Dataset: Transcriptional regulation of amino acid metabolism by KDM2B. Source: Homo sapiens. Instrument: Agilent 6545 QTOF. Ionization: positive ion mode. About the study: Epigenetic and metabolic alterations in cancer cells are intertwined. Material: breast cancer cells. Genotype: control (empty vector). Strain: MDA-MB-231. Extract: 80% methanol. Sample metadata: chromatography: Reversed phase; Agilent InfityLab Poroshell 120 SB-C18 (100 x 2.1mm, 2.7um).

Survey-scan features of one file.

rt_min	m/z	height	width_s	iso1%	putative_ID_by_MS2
15.87	236.1999	2.2e6	4	16	C15H26NO+
15.89	284.3306	2.5e6	4	23
15.99	271.2258	1.5e7	5	18
15.99	316.2838	3.6e6	6	21
16.01	285.2421	1.6e7	5	18	C17H33O3+
16.01	288.2529	6.2e6	6	17	C16H34NO3+
16.04	293.1736	1.9e6	5	19
16.05	360.3611	3.5e6	4	24
16.11	399.2498	1.9e6	4	17	C18H39O7P [M+H]+
16.12	441.1320	1.7e6	5	28
16.15	255.2312	3.3e6	8	16	C16H31O2+
16.17	310.2373	8.5e6	4	20	C18H32NO3+
16.18	319.2008	5.3e6	4	20
16.27	371.3253	4.8e6	4	22	C21H43N2O3+
16.29	360.3612	6.1e6	4	25	C25H46N+
16.32	271.2257	2.5e6	5	17	C16H31O3+
16.33	288.2528	3.3e6	5	17
16.34	304.2473	3.7e6	4	16
16.34	199.1688	1.6e6	4	-
16.36	173.9845	3.7e6	304	-
16.50	271.2258	5.2e6	5	17	C16H31O3+
16.50	288.2523	2.2e6	5	16	C16H34NO3+
16.51	285.2411	2.7e6	6	17	C17H33O3+
16.53	316.2831	1.6e6	6	23
16.54	281.2467	2.4e6	4	19	C18H33O2+
16.55	284.2941	2.0e6	9	-
16.59	255.2312	1.9e6	4	16
16.65	228.1952	9.9e6	11	14	C13H26NO2+
16.66	244.1902	3.4e6	11	13	C13H26NO3+
16.66	431.3840	1.8e6	10	30
16.68	132.9580	3.1e6	224	-
16.74	271.2257	4.6e6	4	16
16.74	285.2416	2.1e6	5	18
16.89	164.9841	1.5e7	321	-
16.95	299.2575	8.4e6	7	-
16.95	344.3146	1.7e6	8	23	C20H42NO3+
16.99	313.2732	6.8e6	7	20	C19H37O3+
16.99	219.1735	2.0e6	7	15
16.99	300.2604	1.7e6	8	-
17.01	316.2833	3.5e6	8	21	C18H38NO3+
17.01	360.3226	2.3e6	11	-	C22H43NNaO+
17.02	271.2258	2.4e6	5	-	C16H31O3+
17.02	283.2626	2.2e6	12	24
17.02	288.2524	1.5e6	4	17
17.03	383.3985	1.1e7	13	25
17.04	338.3413	1.1e8	13	24	C22H44NO+
17.04	675.6764	5.3e6	8	50	C44H87N2O2+
17.04	355.3675	2.2e6	15	22
17.08	251.0458	8.9e6	4	13
17.08	363.1706	5.1e6	4	20
17.08	408.2282	2.7e6	4	21
17.13	376.3415	8.4e6	7	21	MG 18:0, C21H42O4 [M+NH4]+
17.13	359.3142	4.5e6	7	-	MG 18:0, C21H42O4 [M+H]+
17.14	310.3098	1.1e7	7	22
17.21	379.2369	6.6e6	4	25
17.21	250.0854	1.7e6	3	-	C16H12NO2+
17.25	419.3150	1.9e7	47	29
17.29	316.2840	1.9e6	4	20
17.36	644.4945	2.1e6	8	32
17.39	391.2835	1.2e7	6	28
17.39	436.3402	2.0e6	6	32
17.41	600.4675	2.1e6	8	34
17.42	242.2473	1.7e6	4	16	C15H32NO+
17.45	299.2573	2.8e6	4	19	C18H35O3+
17.49	283.2626	1.6e6	6	20	C18H35O2+
17.62	663.4510	6.3e6	24	47
17.62	680.4783	3.8e6	25	-
17.65	299.2574	2.0e6	5	21
17.71	464.3715	3.6e6	45	31	C28H50NO4+
17.71	708.5099	2.3e6	22	48
17.71	681.4812	1.8e6	25	27
17.77	614.4827	4.0e6	9	32
17.77	658.5072	2.3e6	8	35
17.78	336.3254	2.4e6	6	23
17.80	482.4030	1.8e6	10	30
17.81	570.4573	4.3e6	10	34	C29H64NO9+
17.81	526.4312	3.4e6	9	30
17.81	456.4587	3.2e6	34	33
17.81	340.3560	1.8e6	9	25
17.87	256.2629	7.7e6	4	17
17.88	494.3188	3.6e6	8	33
17.90	102.1279	2.1e7	254	7	C6H16N+
17.90	88.1125	6.7e6	272	-
17.90	582.5917	1.8e6	20	37
17.91	537.5353	9.3e6	22	36
17.99	475.2968	1.8e6	13	29
18.04	433.3302	5.4e6	35	27
18.04	559.4923	1.7e6	52	-
18.05	411.4010	2.8e6	90	-
18.05	363.2738	2.3e6	51	22
18.06	348.3104	9.2e6	4	21
18.06	331.2833	7.5e6	4	21
18.06	313.2729	2.0e6	4	17
18.06	353.2656	1.8e6	4	22
18.07	104.1071	4.8e6	33	-
18.09	566.5687	2.3e6	34	-
18.15	540.4462	3.0e6	8	34
18.15	496.4202	2.3e6	13	27	C26H58NO7+
18.15	584.4725	2.0e6	6	-
18.20	565.5659	5.6e6	33	-
18.21	87.0809	6.4e6	83	-
18.23	366.3718	1.7e6	10	28
18.31	427.4323	7.1e6	68	31
18.40	133.0343	1.8e6	13	-
18.41	101.0962	1.7e6	78	-
18.53	181.0379	3.4e6	38	-
18.53	158.0120	1.8e6	36	-
18.54	149.0118	1.9e7	40	3
18.54	116.9859	8.2e6	41	-
18.54	105.0719	1.9e6	260	-
18.85	166.9844	2.4e6	196	-
18.85	163.9871	2.2e6	24	-
18.85	175.9846	2.1e6	234	-
19.19	132.9580	3.3e6	121	-
19.21	151.0049	5.4e6	70	-
19.34	118.9789	5.4e6	84	-
19.48	196.0026	1.0e7	76	-
19.67	136.9894	2.5e6	86	-
19.80	173.0283	3.8e6	73	-
19.93	163.9761	1.1e7	136	-
